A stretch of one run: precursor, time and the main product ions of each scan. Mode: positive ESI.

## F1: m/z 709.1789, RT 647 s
Intense [over 50%] | 117.0927 424.2846 447.3055 511.3495 667.4746 667.8085 668.1466
Moderate [15 to 50%] | 115.0797 157.1271 233.1799 255.1658 335.2178 380.2614 390.2658 395.2613 395.7598 409.2751 409.7843 419.2732 438.2993 438.8001 439.2946 453.3082 453.8075 477.3217 482.3276 489.3359 505.3487 510.3443 511.8552 535.3510 540.3686 593.3994 668.4876 679.4730 707.1543

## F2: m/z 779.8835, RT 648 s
Intense [over 50%] | 779.8835
Moderate [15 to 50%] | 667.4794 667.8063 731.1812
Faint [up to 15%] | 99.0853 133.0901 175.1493 342.2299 357.2415 381.2458 388.2603 394.2595 395.2683 409.7820 417.2875 419.2745 425.2851 432.3080 446.3016 459.8102 525.3665 540.3674 547.3794 562.3776 652.4393 666.7836 668.1333 668.4740 716.8326 730.8560 731.5172 732.5197 733.2168 737.5125 760.2040 777.2213

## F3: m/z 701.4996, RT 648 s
Intense [over 50%] | 701.4984
Faint [up to 15%] | 115.0798 166.0951 167.0717 175.1397 186.1283 233.1811 244.1725 351.2320 375.2491 380.2556 389.2642 409.2814 431.2993 447.3095 467.3217 467.8232 489.3345 491.3446 496.3486 505.3483 518.3624 518.8514 524.3504 525.3641 525.8691 607.4164 621.4293 682.1499 682.4825 682.8276

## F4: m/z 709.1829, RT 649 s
Intense [over 50%] | 447.3054 482.3290 667.4773 667.8075
Moderate [15 to 50%] | 99.0814 117.0943 175.1404 337.2249 375.2464 380.2564 380.7648 389.2606 395.2680 409.2810 409.7872 419.2736 420.2779 424.2866 424.7874 431.2912 453.3108 453.8035 460.3258 467.3255 477.3221 482.8378 491.3327 496.3469 496.8474 511.3491 511.8469 535.3676 554.8886 563.3828 627.4361 668.1457

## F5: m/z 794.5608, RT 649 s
Intense [over 50%] | 794.5618
Faint [up to 15%] | 115.0763 151.0967 358.7776 363.2102 380.2520 388.2524 389.2662 401.7687 405.3470 423.7874 425.7798 429.2946 461.8518 467.8282 476.3141 541.8677 568.2300 570.8801 612.4380 628.9255 641.4563 667.4777 667.8056 667.8696 668.4816 682.4861 693.9903 711.4631 716.1710 716.5085 716.8350 730.9011 739.5150 740.5371 745.8557

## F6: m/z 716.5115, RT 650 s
Intense [over 50%] | 716.5128
Faint [up to 15%] | 186.1325 331.2173 337.2170 366.2365 371.2552 380.2572 389.2645 395.2664 409.2788 419.2780 424.2889 431.2988 438.3022 447.3096 453.3082 460.3244 467.3237 467.8269 477.3231 482.3333 505.3470 506.3571 511.3531 511.8490 525.3635 554.3920 563.3945 593.4020 607.4220 621.4353 651.4512 667.4746 668.1454 679.4838 709.4905

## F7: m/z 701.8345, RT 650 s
Intense [over 50%] | 701.8353
Faint [up to 15%] | 99.0839 117.0935 157.1065 175.1380 273.1945 317.2063 342.2242 380.2585 389.2625 402.2688 409.2784 409.7855 429.2980 431.2978 433.2921 438.3038 438.8058 447.3092 460.3105 460.8125 461.3207 489.3269 489.8327 491.3341 496.3463 496.8420 505.3507 545.3823 547.8876 549.3768 563.3958 577.4041 607.4191 665.4667 700.0010

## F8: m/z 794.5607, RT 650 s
Intense [over 50%] | 794.5618
Faint [up to 15%] | 89.0625 177.1314 300.6963 366.2497 376.2547 380.2719 390.2610 396.7680 425.3363 431.2773 431.7999 433.2817 467.3313 483.3166 496.8055 521.8658 526.3853 541.3519 570.4222 578.3951 606.4170 666.8176 686.0730 701.6510 715.4902 716.1843 716.5062 716.8484 729.7416 731.1920 731.8214 738.5235 746.1884 750.5281 769.5226

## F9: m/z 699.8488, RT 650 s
Intense [over 50%] | 157.1144 175.1392 186.1296 371.2573 373.2528 375.2468 389.2679 402.2712 431.2903 433.2910 447.3089 460.3168 467.3264 489.8433 505.3498 665.4694 696.8171 697.1583 697.4920
Moderate [15 to 50%] | 87.0465 117.0951 177.1265 317.2029 380.2514 409.2838 438.3059 488.3509 518.8635 525.8624 563.3958 607.4232 679.4835 696.7280

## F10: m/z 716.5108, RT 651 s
Intense [over 50%] | 716.5114
Faint [up to 15%] | 117.0955 172.1138 361.2334 366.2404 380.2536 389.2637 390.2662 395.2674 409.2773 419.2737 424.2847 433.2906 438.3027 447.3081 453.3101 453.8080 460.3181 467.8272 477.3185 483.3287 489.8418 505.3520 511.3489 525.3754 525.8666 535.3599 563.3953 593.4075 621.4381 651.4411 667.4774 667.8029 668.1382 680.4940 709.4995

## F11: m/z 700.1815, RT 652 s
Intense [over 50%] | 117.0949 175.1384 375.2471 380.2582 389.2632 402.2735 409.2827 431.2931 433.2886 438.3036 447.3071 460.3155 489.3341 491.3406 505.3495 563.3900 607.4193
Moderate [15 to 50%] | 108.0880 233.1830 302.2185 317.2017 331.2221 344.2289 351.2345 371.2516 376.2458 429.2956 438.8056 525.3647 547.3873 549.3770 621.4366 665.4672 679.4820 697.1657 697.4905

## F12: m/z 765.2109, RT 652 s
Intense [over 50%] | 765.2095
Faint [up to 15%] | 89.0612 133.0907 157.1263 352.2279 361.2348 380.7526 381.2435 409.2773 410.2737 431.7975 438.3031 467.3170 468.3083 469.3074 489.8477 504.3406 505.3437 506.3539 511.3552 525.3546 526.3517 540.3535 555.3802 555.8807 556.3652 595.4081 623.4244 649.4606 709.4844 716.1743 716.5134 716.8436 717.1821 737.5198 739.5039

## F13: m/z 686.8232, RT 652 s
Intense [over 50%] | 686.8228
Faint [up to 15%] | 117.0932 137.1090 175.1372 176.1459 186.1329 233.1804 244.1731 371.2565 380.2602 380.7588 389.2633 409.2812 409.7832 419.2776 438.3044 438.8073 439.2959 447.3078 448.3037 467.3164 467.8224 496.3538 505.3506 506.3575 563.3967 583.4071 603.4171 667.4694 667.8105 668.1458 677.4545 679.4805 683.4916

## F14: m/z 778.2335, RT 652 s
Intense [over 50%] | 87.0465 115.0766 117.0945 151.0917 389.2647 403.2637 432.2911 447.3065 463.3017 467.8130 490.3297 519.8519 548.3715 563.3903 606.4084 611.4272 621.4401 667.8022 679.4811 731.5231
Moderate [15 to 50%] | 175.1405 186.1275 279.1928 409.7875 431.2826 461.3103 490.8212 505.3547 577.4038 620.4247 667.4752 701.4937 716.1772 725.4863 730.8567 774.5500

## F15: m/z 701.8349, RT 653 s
Intense [over 50%] | 701.8362
Faint [up to 15%] | 99.0874 103.0782 117.0951 175.1410 186.1360 313.2111 375.2495 380.2574 389.2661 393.2682 402.2739 402.7781 409.2799 409.7864 431.2960 431.7921 433.2913 434.2931 438.3006 438.8050 447.3060 460.3156 467.3276 467.8224 489.3353 491.3347 496.3449 505.3486 518.3509 518.8651 547.3803 549.3824 563.3971 621.4421 679.4863

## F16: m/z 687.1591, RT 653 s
Intense [over 50%] | 687.1581
Faint [up to 15%] | 175.1413 233.1816 313.2056 331.2198 351.2425 380.2585 389.2650 409.2800 409.7860 438.3019 447.3083 466.3159 467.8260 496.3528 497.3488 505.3514 525.3664 525.8627 554.8889 563.3940 564.3986 621.4354 622.4463 667.4741 667.8035 669.9752 679.4802 680.4919 683.4904 685.4714

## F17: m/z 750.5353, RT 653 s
Intense [over 50%] | 750.5335
Moderate [15 to 50%] | 701.8398
Faint [up to 15%] | 117.0936 197.1213 249.1815 313.2115 344.2225 359.2340 364.2419 373.2544 380.7582 388.2503 389.2691 408.2800 409.2773 446.3051 453.3181 460.3157 467.3225 475.3225 475.8317 489.8411 496.3442 504.3488 525.3644 562.3841 662.4809 678.9780 679.4733 697.1536 697.2447 701.4995 702.1683 702.4998 731.1871 746.5206

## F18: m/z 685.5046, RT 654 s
Intense [over 50%] | 117.0957 175.1371 380.7594 389.2635 438.3021 447.3112 467.3251 496.3487 496.8451 525.3696 563.3992 682.4836 682.8145
Moderate [15 to 50%] | 215.1561 313.2088 342.2250 351.2395 380.2587 409.7831 438.8055 467.8255 505.3519 524.3503 545.3840 554.3933 554.9003 621.4443 679.4859 680.4841 681.9806 683.1514

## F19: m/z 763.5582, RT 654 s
Intense [over 50%] | 117.0958 380.2544 410.2689 417.2884 439.2898 447.3125 449.2920 468.3137 505.3505 526.3544 679.4918 716.1782 716.5068
Moderate [15 to 50%] | 177.1217 245.1581 273.1981 344.2269 352.2236 381.2456 389.2641 391.2415 424.2868 431.8021 460.3104 512.3546 554.8957 567.4067 583.9161 584.3979 605.4176 613.9297 642.9412 681.4663 716.8508 737.5286 761.2108

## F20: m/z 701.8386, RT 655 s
Intense [over 50%] | 701.8389
Faint [up to 15%] | 117.0950 233.1842 313.2113 373.2528 373.7521 375.2489 380.2566 402.2742 409.2826 409.7821 431.2949 431.7983 433.2953 438.2994 447.3114 460.3158 467.3262 467.8288 491.3309 496.3459 505.3560 518.3663 525.3752 547.3876 549.3810 554.3959 563.3990 607.4280 621.4385 665.4696 679.4918

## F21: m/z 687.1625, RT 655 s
Intense [over 50%] | 687.1626
Faint [up to 15%] | 117.0956 175.1410 186.1350 233.1797 313.2113 331.2202 342.2292 371.2586 380.2617 389.2651 409.2835 409.7842 429.3004 438.3055 438.8057 447.3064 467.3312 505.3531 524.3668 525.3678 525.8702 554.3952 563.3981 621.4412 667.4751 668.1380 679.4863 680.4880 685.4756

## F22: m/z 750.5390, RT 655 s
Intense [over 50%] | 750.5387
Faint [up to 15%] | 103.0824 133.0921 166.1335 337.7235 390.2668 409.2839 409.7874 429.2999 431.2945 438.3028 445.3002 446.2953 446.7973 447.3112 453.3062 463.3110 467.8321 475.3284 482.8239 488.3213 504.8483 505.3519 540.3630 563.3958 591.4080 611.4186 679.4849 687.1611 695.4820 701.5003 701.8351 702.1734 702.5008 703.1902 731.5311

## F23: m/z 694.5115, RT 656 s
Intense [over 50%] | 117.0975 186.1308 402.2751 431.2934 447.3093 460.3190 467.3303 525.3642 546.3786 607.4268
Moderate [15 to 50%] | 115.0800 175.1415 255.1683 273.1886 335.2206 373.2591 380.2598 389.2681 402.7752 409.2833 410.2774 433.2950 438.3048 461.3309 480.3351 491.3335 496.8471 503.3302 505.3566 517.3539 518.3692 554.3848 574.4064 576.4126 605.4288 665.4679

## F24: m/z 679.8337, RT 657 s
Intense [over 50%] | 389.2678 409.2819 438.3037 438.8057 447.3079 467.8291 505.3479 525.3624
Moderate [15 to 50%] | 117.0952 175.1389 176.1416 186.1282 215.1569 233.1837 313.2089 351.2355 351.7413 371.2555 380.2611 380.7664 400.2752 409.7821 410.2850 410.7874 429.2980 445.2894 458.3220 467.3261 496.3496 496.8507 526.3704 563.3956 574.4117 574.9095 583.9087 621.4462

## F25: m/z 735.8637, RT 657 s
Intense [over 50%] | 735.8629
Moderate [15 to 50%] | 687.1584
Faint [up to 15%] | 115.0773 117.0955 157.1109 172.1134 186.1318 244.1728 263.1983 366.2390 389.2717 424.7919 438.3092 453.3117 460.3122 467.3229 477.3235 482.3311 505.3688 511.3574 511.8547 540.3721 540.8736 651.4585 679.4875 680.4844 682.4932 686.4868 686.8329 687.4963 687.8240 688.1670 697.2335 716.1718 716.5195 733.7648

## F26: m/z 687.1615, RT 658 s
Intense [over 50%] | 687.1620
Faint [up to 15%] | 117.0958 175.1402 186.1309 233.1823 313.2091 351.2417 371.2567 380.2604 380.7592 389.2666 409.2817 409.7842 438.3048 438.8057 447.3086 448.3130 466.3177 467.3241 467.8264 496.3465 496.8469 505.3509 506.3525 525.3713 525.8709 563.3977 583.4155 621.4408 679.4840 680.4829 685.4771

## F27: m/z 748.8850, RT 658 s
Intense [over 50%] | 389.2643 447.3059 701.5026 701.8407
Moderate [15 to 50%] | 99.0845 117.0949 186.1301 347.2144 351.2324 359.2339 359.7306 405.2611 409.2806 409.7849 417.2802 417.7793 419.2726 438.2987 446.2995 446.7941 467.3256 467.8262 475.3170 475.8252 496.3411 505.3509 533.3629 554.3961 563.3889 579.3880 661.4753 679.4827 687.4913 702.1682 702.5028 737.5256

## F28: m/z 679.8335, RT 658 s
Intense [over 50%] | 117.0945 380.2574 389.2643 409.2795 438.3011 438.8063 447.3068 467.3242 496.3494
Moderate [15 to 50%] | 175.1407 186.1326 233.1835 313.2127 322.2198 331.2207 342.2347 351.2368 371.2516 380.7615 409.7839 437.2910 439.3029 466.3086 467.8268 496.8524 505.3531 506.3576 525.3730 545.3901 554.3890 554.8967 563.3969 564.3989 583.4163 583.9144 621.4401

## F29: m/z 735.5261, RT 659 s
Intense [over 50%] | 735.5253
Moderate [15 to 50%] | 687.1599
Faint [up to 15%] | 99.0828 115.0810 117.0931 255.1692 331.2198 342.7354 366.2435 380.2516 380.7568 389.2639 395.2649 424.2865 438.3044 447.3079 453.3101 453.8106 467.3289 467.8225 468.3312 482.3302 482.8344 511.3534 511.8405 512.3555 535.3566 563.4024 651.4561 679.4831 686.8274 687.4957 687.8384 688.1566 716.1758

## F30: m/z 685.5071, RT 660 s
Intense [over 50%] | 380.2574 389.2644 409.2805 438.3022 447.3084 467.3243 505.3517 525.3677 621.4403 679.4836
Moderate [15 to 50%] | 117.0945 175.1407 313.2101 331.2221 351.2386 351.7419 371.2520 380.7588 400.2750 409.7813 438.8059 448.3068 466.3136 467.8272 496.3444 496.8508 506.3564 554.8917 563.3942 622.4434 680.4847

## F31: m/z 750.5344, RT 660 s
Intense [over 50%] | 750.5362
Faint [up to 15%] | 117.0946 165.1108 175.1377 331.2198 366.2437 371.2517 387.2511 389.2647 409.2778 410.2872 446.2949 447.3053 453.3074 463.3031 467.3323 475.3261 496.3485 504.3420 504.8467 505.3553 521.3513 525.3638 533.3616 562.8828 563.3993 591.4087 621.4384 622.4420 686.8177 687.1522 701.5021 701.8258 702.1718 702.5082

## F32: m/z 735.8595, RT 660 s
Intense [over 50%] | 735.8589
Faint [up to 15%] | 115.0778 157.1161 331.2183 366.2408 380.2579 389.2674 395.2618 402.2759 408.2653 409.2802 419.2777 420.2773 424.2848 438.3044 453.3107 453.8069 459.3028 467.3306 482.3281 482.8311 505.3498 506.3516 518.3615 563.3931 583.4031 593.4125 598.4191 621.4370 627.4331 686.8215 687.1620 687.4927 687.8240 688.1606 709.5021

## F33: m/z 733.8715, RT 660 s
Intense [over 50%] | 686.8210 687.1576 687.4943
Moderate [15 to 50%] | 175.1383 380.2581 389.2615 409.2815 419.2732 424.2815 447.3074 453.3070 453.8111 467.3264 477.3127 482.3304 505.3486 511.3490 525.3644 563.3980 687.8281 688.1645 730.8410
Faint [up to 15%] | 172.1145 313.2082 331.2244 361.2358 366.2405 467.8237 482.8348 496.3508 496.8476 504.3325 554.8924 569.8949 679.4811 709.4907

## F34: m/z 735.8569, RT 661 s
Intense [over 50%] | 735.8570
Faint [up to 15%] | 117.0962 328.2151 337.2171 342.2325 351.2350 366.2424 371.2497 389.2652 395.2620 409.2781 419.2747 424.2845 424.7903 431.2887 438.3042 439.3039 447.3071 453.3030 453.8134 467.3223 482.3312 482.8301 512.3471 525.3582 540.3777 547.3704 563.3937 593.4066 679.4832 686.8220 687.1591 687.4918 687.8253 709.4902 733.5058

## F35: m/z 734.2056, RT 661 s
Intense [over 50%] | 686.8239 687.1533 687.4919
Moderate [15 to 50%] | 99.0840 117.0945 147.1061 175.1379 201.1367 366.2433 373.2510 389.2631 395.2637 438.8034 447.3085 453.3098 453.8067 467.3185 477.3163 482.3319 482.8295 496.3417 511.3453 511.8586 563.3901 621.4418 651.4486 679.4846 687.8220 709.4902
Faint [up to 15%] | 172.1125 313.2091 395.7721 402.2680 439.3015 496.8467 593.4030

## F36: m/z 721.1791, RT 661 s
Intense [over 50%] | 721.1797
Faint [up to 15%] | 108.0861 117.0938 179.1238 233.1844 243.1610 322.2077 335.7449 342.7275 351.7365 375.2450 389.2712 409.7829 417.1424 431.2965 437.7990 438.2983 438.8062 447.3107 489.3282 491.3337 542.6957 576.9272 598.8707 663.4506 665.4679 679.4896 681.4648 687.1558 701.4801 701.8286 702.4968 702.8434 717.5222 718.7478 719.4843

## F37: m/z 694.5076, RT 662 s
Intense [over 50%] | 117.0946 175.1341 373.2337 389.2577 402.2720 409.2816 409.7762 431.2961 433.2968 447.3004 467.3184 518.3594 665.4871 691.4867 692.4866 692.8123
Moderate [15 to 50%] | 103.0776 115.0795 164.0683 197.1202 213.0269 249.0773 307.1155 317.2037 401.2783 424.3027 429.3381 451.3044 505.3519 506.3491 564.3895 582.8949 589.4070 627.4250 670.4711 692.1531

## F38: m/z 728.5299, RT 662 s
Intense [over 50%] | 687.1550 687.4915
Moderate [15 to 50%] | 117.0936 157.1066 175.1402 233.1848 332.2208 337.2178 366.2298 389.2619 409.2836 419.2820 420.2763 424.2870 431.7897 433.2957 447.3088 452.7976 467.3218 477.3181 482.3256 487.3414 496.3449 505.3530 511.3453 511.8503 535.3616 540.3684 547.3824 575.9466 603.4267 618.9338 641.4606 686.8250 687.9202 725.5195

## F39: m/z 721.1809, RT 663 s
Intense [over 50%] | 721.1795
Faint [up to 15%] | 108.0923 233.1816 243.1722 273.1938 319.2047 331.2241 335.2182 343.2539 351.2390 372.2540 380.2538 389.2598 402.2665 431.2873 431.7883 432.3007 433.2918 438.3041 446.4896 459.2957 460.8204 467.8324 495.3386 496.3463 497.8771 518.3623 519.3547 521.1245 539.3802 549.3903 607.4287 608.4146 701.4940 701.8268 702.1528

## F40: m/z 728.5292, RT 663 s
Intense [over 50%] | 686.8206 687.1552
Moderate [15 to 50%] | 175.1402 186.1311 243.1640 247.0514 313.2209 351.2356 361.2281 366.2361 371.2509 380.2589 395.2646 395.7646 409.2761 409.7813 419.2764 424.2808 438.3102 448.2802 453.3101 467.3213 482.3266 482.8341 488.8427 496.3416 511.3522 511.8491 540.3904 576.9138 583.4314 621.4236 651.4546 663.4731 685.4658 687.4918

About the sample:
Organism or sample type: Mus musculus
Acquired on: maXis
Material: feces
Treatment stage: Post-treatment
Treatment: drinking water only (control)
Method: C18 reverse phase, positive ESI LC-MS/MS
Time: day after treatment: d11
